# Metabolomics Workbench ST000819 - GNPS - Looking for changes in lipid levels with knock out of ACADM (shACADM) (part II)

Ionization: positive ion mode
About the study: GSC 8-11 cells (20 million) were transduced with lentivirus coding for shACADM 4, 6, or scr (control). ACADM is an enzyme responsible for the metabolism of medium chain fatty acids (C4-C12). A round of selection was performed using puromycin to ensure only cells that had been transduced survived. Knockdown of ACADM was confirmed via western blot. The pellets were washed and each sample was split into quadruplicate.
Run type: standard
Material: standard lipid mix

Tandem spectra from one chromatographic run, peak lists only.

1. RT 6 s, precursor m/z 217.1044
m_z: [54.989, 59.066, 98.976, 129.068, 137.058, 154.085, 155.071, 157.015, 157.029, 157.072, 158.011, 173.079, 175.985, 181.099, 199.104, 200.094, 200.130, 217.103]
h: [3, 14, 25, 5, 1, 2, 5, 9, 3, 3, 25, 7, 6, 3, 4, 6, 17, 100]

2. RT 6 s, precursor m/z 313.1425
m_z: [59.065, 91.056, 121.028, 149.023, 170.120, 205.084, 212.131, 271.941, 278.200, 278.223, 295.219, 296.159, 296.226, 296.253, 313.141]
h: [7, 67, 3, 100, 2, 21, 2, 2, 5, 5, 2, 3, 24, 3, 50]

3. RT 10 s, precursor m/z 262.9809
m_z: [82.996, 86.094, 88.110, 98.973, 101.006, 101.947, 104.989, 132.134, 142.969, 143.013, 143.050, 161.022, 161.997, 180.974, 181.076, 203.029, 203.069, 203.104]
h: [43, 12, 6, 7, 73, 11, 73, 68, 8, 58, 100, 6, 19, 7, 6, 21, 69, 53]

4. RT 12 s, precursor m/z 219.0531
m_z: [54.987, 98.972, 158.990, 159.027, 203.135]
h: [5, 100, 26, 33, 6]

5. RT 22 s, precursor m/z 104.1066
m_z: [58.066, 59.073, 60.082, 104.105]
h: [27, 2, 39, 100]

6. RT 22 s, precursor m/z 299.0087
m_z: [130.938, 135.003, 187.001, 217.006, 217.046, 217.082, 217.104, 243.062, 299.008]
h: [4, 100, 7, 9, 3, 15, 7, 2, 48]

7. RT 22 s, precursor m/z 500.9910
m_z: [104.992, 172.980, 173.076, 186.994, 254.982, 255.054, 268.997, 336.994, 337.057, 350.999, 418.988, 419.066, 419.129, 433.002, 440.975, 500.987]
h: [10, 6, 2, 44, 30, 2, 72, 2, 2, 7, 38, 3, 2, 18, 3, 100]

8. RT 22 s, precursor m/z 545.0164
m_z: [135.003, 186.994, 217.005, 217.081, 244.952, 268.996, 299.008, 299.084, 320.991, 380.998, 381.083, 432.999, 462.932, 463.014, 463.141, 485.112, 492.924, 545.015]
h: [39, 7, 7, 9, 3, 19, 89, 7, 3, 5, 19, 5, 3, 39, 5, 3, 4, 100]

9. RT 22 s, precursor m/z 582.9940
m_z: [104.992, 172.980, 186.995, 254.983, 268.998, 292.947, 337.021, 337.056, 351.003, 418.985, 419.019, 433.002, 500.993, 501.147, 515.005, 523.001, 523.043, 582.992]
h: [9, 3, 42, 25, 100, 4, 3, 5, 9, 38, 8, 48, 34, 6, 24, 5, 8, 95]

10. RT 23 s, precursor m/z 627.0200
m_z: [135.002, 186.996, 217.079, 268.998, 299.008, 381.010, 381.081, 432.998, 463.011, 463.099, 507.013, 515.009, 544.974, 545.015, 545.066, 566.959, 567.001, 627.018]
h: [14, 6, 9, 9, 41, 4, 5, 5, 33, 8, 4, 5, 5, 32, 6, 4, 8, 100]

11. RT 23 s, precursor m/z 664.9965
m_z: [186.993, 254.985, 268.998, 344.994, 351.005, 418.981, 433.001, 500.974, 500.992, 515.011, 522.981, 523.004, 583.001, 583.230, 586.943, 604.937, 604.980, 664.996]
h: [16, 15, 48, 6, 7, 15, 20, 12, 17, 36, 7, 8, 12, 10, 6, 8, 6, 100]

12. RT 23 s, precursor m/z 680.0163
m_z: [186.994, 268.997, 270.004, 350.988, 352.008, 432.986, 433.010, 433.996, 434.011, 515.002, 515.989, 516.016, 598.017, 601.956, 619.994, 649.966, 671.280, 680.013]
h: [9, 53, 13, 6, 7, 7, 18, 5, 15, 29, 10, 44, 8, 6, 5, 6, 6, 100]

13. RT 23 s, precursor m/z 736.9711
m_z: [268.996, 374.940, 408.955, 433.006, 455.188, 490.961, 522.940, 544.992, 572.966, 572.996, 676.913, 676.937, 677.047, 677.111, 693.320, 718.935, 719.089, 736.974]
h: [45, 13, 44, 27, 16, 56, 15, 15, 21, 35, 32, 13, 17, 17, 13, 13, 17, 100]

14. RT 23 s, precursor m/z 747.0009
m_z: [186.997, 268.999, 418.968, 418.999, 433.010, 455.183, 500.971, 501.001, 515.007, 582.959, 583.003, 597.010, 604.995, 627.057, 643.018, 686.950, 687.028, 687.187]
h: [19, 82, 14, 36, 100, 8, 17, 30, 53, 9, 19, 33, 14, 15, 20, 46, 41, 15]

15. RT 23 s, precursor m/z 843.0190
m_z: [268.996, 351.006, 433.005, 514.984, 515.005, 597.004, 597.027, 678.998, 679.037, 782.412, 782.941, 782.954, 783.039, 783.081, 783.193, 824.961, 837.016, 843.027]
h: [17, 9, 24, 6, 24, 14, 7, 20, 18, 8, 10, 6, 8, 6, 8, 8, 8, 100]

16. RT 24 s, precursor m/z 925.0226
m_z: [269.004, 521.005, 540.989, 597.022, 679.020, 760.954, 760.993, 804.838, 804.884, 816.911, 856.376, 856.413, 864.816, 864.984, 865.127, 885.992, 907.366, 925.011]
h: [21, 16, 17, 18, 5, 20, 10, 5, 10, 15, 11, 11, 16, 11, 32, 5, 11, 100]

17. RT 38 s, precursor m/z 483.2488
m_z: [69.048, 97.078, 119.086, 135.082, 214.992, 281.140, 295.115, 296.966, 362.931, 378.969, 388.181, 415.210, 423.227, 438.988, 466.184, 466.386, 466.409, 483.248]
h: [23, 4, 9, 4, 1, 5, 1, 1, 2, 1, 2, 20, 1, 2, 1, 1, 1, 100]

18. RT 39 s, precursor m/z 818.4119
m_z: [119.085, 135.081, 267.124, 281.135, 387.181, 404.205, 415.210, 432.236, 818.404]
h: [10, 3, 3, 5, 27, 14, 100, 53, 31]

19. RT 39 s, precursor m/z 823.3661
m_z: [409.161, 437.193, 823.366]
h: [27, 100, 37]

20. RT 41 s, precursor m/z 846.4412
m_z: [119.085, 281.138, 415.211, 432.238, 846.440]
h: [8, 5, 100, 51, 34]

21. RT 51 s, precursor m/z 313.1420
m_z: [59.062, 65.039, 91.055, 121.030, 142.123, 149.023, 205.085, 212.096, 212.132, 239.069, 252.997, 271.939, 278.219, 295.233, 296.196, 296.230, 313.144]
h: [6, 2, 65, 2, 2, 100, 32, 6, 3, 3, 3, 4, 4, 8, 3, 15, 52]

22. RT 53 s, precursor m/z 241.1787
m_z: [98.976, 102.966, 140.002, 158.016, 158.996, 159.033, 163.021, 180.977, 181.030, 181.090, 200.026, 200.060, 206.077, 223.047, 223.169, 224.112, 241.176]
h: [100, 3, 51, 3, 16, 10, 4, 52, 11, 3, 5, 9, 5, 4, 3, 5, 9]

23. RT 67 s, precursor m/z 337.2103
m_z: [59.064, 98.974, 149.106, 201.052, 211.097, 216.949, 236.134, 250.229, 254.228, 277.080, 279.092, 295.186, 319.048, 319.184]
h: [100, 4, 2, 8, 2, 13, 2, 3, 3, 3, 38, 6, 3, 3]

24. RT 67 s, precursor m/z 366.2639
m_z: [88.078, 88.113, 201.049, 279.092, 366.266]
h: [3, 100, 3, 28, 34]

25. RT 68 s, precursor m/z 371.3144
m_z: [59.063, 88.112, 111.046, 129.053, 129.059, 147.064, 157.100, 195.110, 208.169, 241.175, 259.198, 268.266, 293.192, 329.215, 354.210, 354.251, 354.315, 371.317]
h: [100, 55, 9, 24, 8, 13, 6, 7, 9, 26, 7, 12, 11, 9, 16, 7, 7, 60]

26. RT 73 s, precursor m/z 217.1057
m_z: [59.066, 98.975, 109.066, 115.956, 129.071, 137.060, 139.078, 155.067, 157.018, 158.011, 158.101, 173.080, 174.123, 175.983, 182.123, 200.091, 200.131, 217.104]
h: [13, 22, 2, 3, 4, 3, 2, 3, 10, 8, 2, 3, 3, 10, 2, 3, 3, 100]

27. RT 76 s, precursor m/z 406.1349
m_z: [149.045, 167.054, 191.003, 207.030, 209.009, 223.063, 225.040, 265.020, 266.994, 281.050, 297.081, 353.282, 355.069, 371.103, 389.110, 406.138]
h: [32, 11, 5, 85, 5, 100, 4, 7, 5, 66, 66, 2, 14, 14, 64, 11]

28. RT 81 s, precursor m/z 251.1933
m_z: [59.052, 79.058, 113.952, 117.091, 121.029, 149.022, 149.059, 149.071, 159.117, 168.139, 177.056, 191.002, 205.085, 205.118, 209.953, 216.088, 233.117, 233.185]
h: [6, 4, 5, 5, 14, 100, 10, 4, 5, 4, 23, 9, 8, 9, 3, 4, 19, 8]

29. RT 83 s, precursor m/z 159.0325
m_z: [54.989, 55.024, 56.968, 67.060, 71.953, 75.056, 79.056, 81.071, 95.088, 97.065, 98.976, 113.057, 116.986, 117.101, 123.080, 141.004, 141.090, 159.031]
h: [21, 7, 5, 3, 5, 2, 2, 4, 3, 23, 100, 3, 3, 4, 3, 3, 31, 10]

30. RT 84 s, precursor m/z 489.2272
m_z: [59.063, 77.040, 88.116, 105.070, 133.087, 249.104, 260.901, 278.223, 316.201, 369.012, 369.038, 369.184, 383.160, 406.202, 428.935, 447.199, 472.330, 489.223]
h: [12, 5, 7, 43, 1, 10, 3, 3, 4, 6, 8, 10, 8, 4, 15, 9, 5, 100]

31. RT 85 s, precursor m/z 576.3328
m_z: [88.113, 221.139, 281.043, 413.288, 435.369, 462.983, 470.029, 479.390, 489.221, 515.370, 525.012, 559.383, 576.326]
h: [31, 1, 1, 1, 1, 2, 1, 3, 1, 1, 2, 5, 100]

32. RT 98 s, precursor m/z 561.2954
m_z: [59.063, 378.914, 438.975, 456.908, 478.251, 498.992, 500.936, 501.026, 501.120, 544.392, 561.294]
h: [12, 1, 1, 1, 1, 2, 1, 1, 2, 1, 100]

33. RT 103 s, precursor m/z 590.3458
m_z: [88.113, 135.063, 146.985, 326.962, 327.287, 388.982, 400.986, 403.037, 417.021, 465.049, 473.264, 477.054, 503.237, 530.177, 532.338, 555.091, 573.404, 590.345]
h: [17, 2, 1, 2, 2, 2, 3, 2, 2, 2, 8, 12, 3, 2, 21, 3, 4, 100]

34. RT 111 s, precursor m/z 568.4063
m_z: [104.108, 184.073, 492.345, 510.354, 568.408]
h: [3, 14, 8, 100, 15]

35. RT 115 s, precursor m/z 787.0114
m_z: [473.262, 532.335, 533.339, 787.007]
h: [20, 100, 2, 28]

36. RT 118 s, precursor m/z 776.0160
m_z: [104.107, 184.073, 473.264, 492.344, 510.353, 511.357, 532.334, 533.335, 776.014]
h: [3, 5, 16, 5, 70, 2, 100, 3, 24]

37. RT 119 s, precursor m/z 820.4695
m_z: [104.108, 473.260, 492.336, 510.356, 511.371, 532.335, 533.342, 534.355, 670.344, 702.346, 760.392, 817.827, 820.467]
h: [4, 13, 2, 8, 2, 66, 5, 1, 2, 3, 2, 2, 100]

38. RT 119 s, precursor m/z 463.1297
m_z: [73.048, 149.045, 167.057, 207.032, 223.062, 265.015, 267.002, 281.050, 297.082, 299.058, 341.015, 355.069, 371.099, 429.083, 430.082, 445.123, 446.118, 463.131]
h: [3, 11, 4, 34, 69, 5, 16, 100, 42, 3, 6, 41, 37, 5, 3, 15, 6, 34]

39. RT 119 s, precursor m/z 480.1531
m_z: [149.044, 167.055, 207.031, 209.011, 223.063, 225.041, 265.019, 266.998, 281.050, 297.082, 341.018, 355.070, 371.100, 429.088, 445.119, 463.130, 480.157]
h: [11, 6, 35, 2, 78, 2, 4, 12, 100, 55, 6, 36, 45, 5, 18, 51, 17]

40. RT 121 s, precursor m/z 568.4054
m_z: [104.108, 184.073, 492.344, 510.354, 568.408]
h: [3, 12, 8, 100, 14]

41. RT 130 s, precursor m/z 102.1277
m_z: [58.068, 60.048, 60.084, 72.083, 74.099, 102.129]
h: [10, 95, 20, 3, 8, 100]

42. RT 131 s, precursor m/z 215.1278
m_z: [59.072, 69.965, 71.942, 113.951, 113.982, 131.086, 131.958, 133.096, 154.935, 154.977, 155.994, 156.061, 159.100, 173.127, 197.115, 198.095, 198.134, 215.126]
h: [3, 11, 8, 100, 7, 4, 13, 3, 3, 84, 8, 5, 3, 9, 6, 8, 13, 58]

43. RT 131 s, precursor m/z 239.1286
m_z: [59.053, 77.040, 84.084, 88.110, 89.063, 105.035, 127.052, 128.038, 154.086, 155.042, 161.003, 163.074, 170.081, 180.980, 197.094, 197.130, 209.110, 222.160]
h: [17, 5, 7, 4, 10, 31, 9, 11, 8, 16, 14, 100, 11, 5, 34, 4, 9, 19]

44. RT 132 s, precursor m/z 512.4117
m_z: [87.100, 89.061, 104.107, 105.109, 133.085, 166.066, 177.109, 184.075, 185.073, 186.075, 221.128, 283.175, 327.200, 327.301, 494.350, 495.389, 495.404, 512.414]
h: [2, 4, 3, 6, 10, 2, 8, 14, 8, 5, 2, 4, 45, 3, 15, 14, 5, 100]

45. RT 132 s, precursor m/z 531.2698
m_z: [119.084, 119.097, 132.137, 133.062, 348.858, 471.293, 531.271]
h: [21, 7, 7, 11, 12, 5, 100]

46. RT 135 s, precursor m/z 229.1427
m_z: [57.073, 59.063, 68.062, 83.977, 88.113, 96.092, 105.075, 123.079, 127.953, 168.977, 169.093, 176.154, 188.006, 194.113, 211.120, 211.147, 213.146, 229.143]
h: [9, 16, 12, 11, 11, 22, 12, 16, 35, 40, 23, 12, 12, 29, 21, 21, 13, 100]

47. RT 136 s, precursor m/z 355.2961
m_z: [59.063, 59.084, 88.116, 102.097, 199.065, 199.072, 253.222, 254.147, 254.174, 255.139, 294.945, 295.047, 295.193, 299.160, 313.242, 337.280, 338.171, 338.219]
h: [94, 7, 19, 10, 7, 15, 7, 9, 27, 8, 8, 39, 100, 13, 8, 9, 11, 22]

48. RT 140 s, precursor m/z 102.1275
m_z: [58.068, 60.049, 60.085, 72.083, 74.099, 84.083, 102.129]
h: [8, 74, 18, 2, 7, 2, 100]

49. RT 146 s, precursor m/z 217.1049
m_z: [59.063, 97.987, 98.976, 115.962, 127.084, 133.972, 137.062, 155.070, 157.019, 158.018, 173.073, 175.989, 181.074, 181.116, 182.092, 182.117, 200.128, 217.102]
h: [10, 4, 19, 7, 2, 4, 4, 7, 11, 11, 4, 5, 2, 3, 4, 3, 16, 100]

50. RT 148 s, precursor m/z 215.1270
m_z: [59.063, 59.069, 69.963, 71.943, 95.088, 113.952, 131.082, 131.960, 154.977, 156.000, 159.096, 173.090, 173.130, 174.008, 179.107, 197.117, 198.129, 215.125]
h: [4, 3, 10, 3, 3, 100, 9, 13, 94, 3, 3, 4, 14, 11, 4, 5, 9, 58]

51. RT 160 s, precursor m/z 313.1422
m_z: [59.066, 65.040, 91.056, 110.062, 142.090, 149.023, 205.084, 212.126, 239.080, 242.193, 253.033, 255.178, 278.207, 278.225, 295.232, 296.203, 296.228, 313.143]
h: [11, 3, 77, 3, 2, 100, 35, 3, 4, 3, 2, 3, 3, 3, 3, 4, 19, 60]

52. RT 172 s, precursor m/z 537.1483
m_z: [73.051, 207.033, 223.062, 265.010, 266.999, 281.052, 282.053, 297.080, 341.017, 355.070, 371.103, 372.950, 414.868, 414.912, 416.036, 503.108, 504.093, 519.147]
h: [3, 8, 19, 2, 23, 28, 6, 3, 2, 85, 100, 5, 3, 3, 4, 6, 3, 4]

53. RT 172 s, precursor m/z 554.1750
m_z: [73.049, 207.032, 223.063, 266.999, 281.051, 297.083, 341.016, 355.070, 371.101, 429.089, 445.120, 519.138, 537.149, 554.175]
h: [3, 10, 34, 21, 26, 8, 5, 79, 100, 3, 4, 7, 14, 29]

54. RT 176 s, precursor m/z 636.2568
m_z: [83.088, 88.114, 100.113, 281.060, 371.101, 384.950, 446.967, 462.996, 524.967, 525.018, 541.049, 576.079, 576.102, 601.060, 601.088, 601.219, 619.083, 636.252]
h: [2, 1, 22, 1, 1, 5, 6, 14, 1, 32, 21, 3, 5, 2, 5, 2, 1, 100]

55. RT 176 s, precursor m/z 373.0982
m_z: [73.049, 88.112, 252.969, 266.997, 267.023, 268.003, 268.996, 270.971, 271.939, 283.045, 312.974, 355.063, 355.078, 356.079, 356.111, 356.132, 357.067, 373.098]
h: [12, 5, 12, 10, 4, 7, 45, 3, 20, 3, 4, 3, 5, 4, 5, 4, 100, 70]

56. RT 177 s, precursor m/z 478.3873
m_z: [88.076, 88.113, 281.050, 355.080, 371.099, 461.332, 478.389]
h: [4, 99, 4, 5, 4, 6, 100]

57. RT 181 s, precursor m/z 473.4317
m_z: [88.077, 88.113, 413.261, 473.430]
h: [6, 93, 2, 100]

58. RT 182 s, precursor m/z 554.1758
m_z: [73.049, 207.032, 223.063, 266.998, 281.050, 297.081, 341.017, 355.069, 371.101, 429.088, 445.120, 519.138, 537.148, 554.176]
h: [2, 7, 24, 15, 20, 6, 3, 64, 100, 2, 3, 6, 10, 29]

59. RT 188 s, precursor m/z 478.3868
m_z: [88.077, 88.113, 161.096, 250.182, 267.004, 281.050, 309.219, 355.064, 355.229, 383.248, 419.221, 437.207, 443.322, 443.349, 461.245, 461.370, 476.725, 478.387]
h: [5, 81, 3, 2, 3, 4, 2, 2, 2, 2, 3, 4, 2, 2, 11, 4, 2, 100]

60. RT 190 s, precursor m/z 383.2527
m_z: [59.064, 59.078, 81.069, 88.114, 100.110, 161.099, 197.133, 208.168, 218.945, 239.161, 247.238, 309.208, 323.224, 325.288, 339.010, 365.241, 366.308, 383.256]
h: [10, 4, 3, 5, 3, 2, 6, 9, 5, 4, 4, 58, 16, 19, 4, 4, 3, 100]
